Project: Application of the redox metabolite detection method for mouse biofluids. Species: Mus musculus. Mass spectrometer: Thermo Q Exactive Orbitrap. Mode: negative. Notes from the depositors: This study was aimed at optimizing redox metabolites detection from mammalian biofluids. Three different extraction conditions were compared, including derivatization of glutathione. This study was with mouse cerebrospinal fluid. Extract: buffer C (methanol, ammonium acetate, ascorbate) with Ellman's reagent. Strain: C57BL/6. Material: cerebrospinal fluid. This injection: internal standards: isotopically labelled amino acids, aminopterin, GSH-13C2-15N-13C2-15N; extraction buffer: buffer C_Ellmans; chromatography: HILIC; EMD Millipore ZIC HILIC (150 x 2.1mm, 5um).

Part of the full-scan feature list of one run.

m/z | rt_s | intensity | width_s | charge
309.990 | 259 | 3.3e6 | 13 | -
138.989 | 260 | 5.3e8 | 25 | -
152.991 | 260 | 3.0e8 | 15 | -
257.974 | 260 | 7.8e7 | 3 | -
122.994 | 260 | 6.7e7 | 16 | -
231.986 | 260 | 3.9e7 | 15 | -
107.993 | 260 | 1.7e7 | 10 | -
257.957 | 260 | 1.5e7 | 4 | -
154.988 | 260 | 1.4e7 | 23 | -
394.936 | 260 | 1.2e7 | 10 | -
172.025 | 260 | 1.1e7 | 13 | -
229.981 | 260 | 8.6e6 | 6 | -
276.988 | 260 | 7.9e6 | 31 | -
193.011 | 260 | 6.4e6 | 15 | -
229.974 | 260 | 4.9e6 | 4 | -
258.968 | 260 | 4.1e6 | 4 | -
106.998 | 260 | 4.0e6 | 31 | -
112.989 | 260 | 3.2e6 | 44 | -
259.988 | 261 | 3.8e8 | 17 | -
257.975 | 261 | 6.4e7 | 4 | -
307.995 | 261 | 3.2e7 | 35 | -
199.013 | 261 | 2.6e7 | 15 | -
230.985 | 261 | 1.1e7 | 15 | -
395.007 | 261 | 9.2e6 | 5 | -
276.992 | 261 | 6.6e6 | 20 | -
305.976 | 261 | 5.9e6 | 15 | -
261.985 | 263 | 3.1e7 | 15 | -
242.986 | 263 | 2.2e7 | 15 | 1
397.971 | 263 | 2.0e7 | 13 | -
216.982 | 263 | 9.2e6 | 15 | -
215.998 | 263 | 7.8e6 | 13 | -
261.978 | 263 | 6.7e6 | 4 | -
123.989 | 263 | 4.5e6 | 31 | -
214.991 | 263 | 4.1e6 | 38 | -
226.013 | 263 | 3.8e6 | 8 | -
278.000 | 263 | 3.6e6 | 4 | -
168.049 | 263 | 2.9e6 | 38 | -
232.998 | 264 | 4.2e6 | 32 | -
790.955 | 264 | 2.0e8 | 13 | 1
122.993 | 264 | 7.3e7 | 6 | 1
110.993 | 264 | 5.9e7 | 6 | 1
230.995 | 264 | 5.3e7 | 23 | -
196.982 | 264 | 3.5e7 | 16 | -
139.992 | 264 | 3.5e7 | 17 | -
232.977 | 264 | 2.6e7 | 15 | 1
140.985 | 264 | 2.4e7 | 23 | -
138.022 | 264 | 2.4e7 | 16 | -
213.995 | 264 | 2.1e7 | 16 | -
204.982 | 264 | 1.1e7 | 15 | -
203.998 | 264 | 9.6e6 | 15 | -
277.980 | 264 | 7.9e6 | 15 | -
171.018 | 264 | 7.5e6 | 22 | -
135.989 | 264 | 7.1e6 | 31 | -
217.990 | 264 | 6.7e6 | 15 | -
151.984 | 264 | 6.0e6 | 16 | -
87.887 | 264 | 5.9e6 | 25 | -
87.886 | 264 | 5.1e6 | 35 | -
226.002 | 264 | 4.5e6 | 26 | -
198.005 | 264 | 4.1e6 | 12 | -
212.987 | 264 | 3.6e6 | 13 | -
398.963 | 264 | 3.3e6 | 15 | -
202.991 | 264 | 3.3e6 | 22 | -
259.982 | 265 | 3.8e8 | 16 | -
275.985 | 265 | 9.1e7 | 24 | -
228.016 | 266 | 2.0e7 | 15 | -
245.986 | 266 | 6.4e6 | 16 | -
232.991 | 266 | 6.1e6 | 11 | -
177.982 | 266 | 4.9e6 | 16 | -
205.978 | 266 | 2.9e6 | 35 | -
262.988 | 266 | 2.9e6 | 24 | -
257.990 | 267 | 3.9e9 | 3 | 1
394.978 | 267 | 1.5e9 | 6 | 1
257.984 | 267 | 6.6e8 | 5 | -
229.994 | 267 | 4.1e8 | 3 | 1
122.995 | 267 | 6.4e7 | 7 | -
303.984 | 267 | 6.2e7 | 3 | 1
306.987 | 267 | 3.6e7 | 3 | -
227.012 | 267 | 2.4e7 | 4 | -
242.989 | 267 | 2.1e7 | 4 | 1
396.962 | 267 | 1.4e7 | 3 | -
155.005 | 267 | 1.3e7 | 7 | -
273.978 | 267 | 1.1e7 | 3 | -
244.981 | 267 | 9.1e6 | 6 | -
277.984 | 267 | 8.5e6 | 5 | -
197.985 | 267 | 5.2e6 | 6 | -
262.004 | 267 | 3.7e6 | 4 | -
228.986 | 267 | 3.7e6 | 6 | -
306.995 | 268 | 2.7e8 | 3 | -
350.986 | 268 | 8.5e7 | 6 | 1
261.988 | 268 | 2.3e7 | 3 | -
228.020 | 268 | 1.5e7 | 3 | -
276.997 | 268 | 4.8e6 | 6 | -
232.981 | 269 | 2.3e7 | 3 | -
205.993 | 269 | 1.4e7 | 9 | -
233.988 | 269 | 1.1e7 | 3 | -
230.988 | 269 | 9.2e6 | 6 | -
274.988 | 269 | 8.4e6 | 3 | -
245.989 | 269 | 6.2e6 | 6 | -
226.004 | 269 | 3.7e6 | 5 | -
198.007 | 269 | 3.6e6 | 6 | -
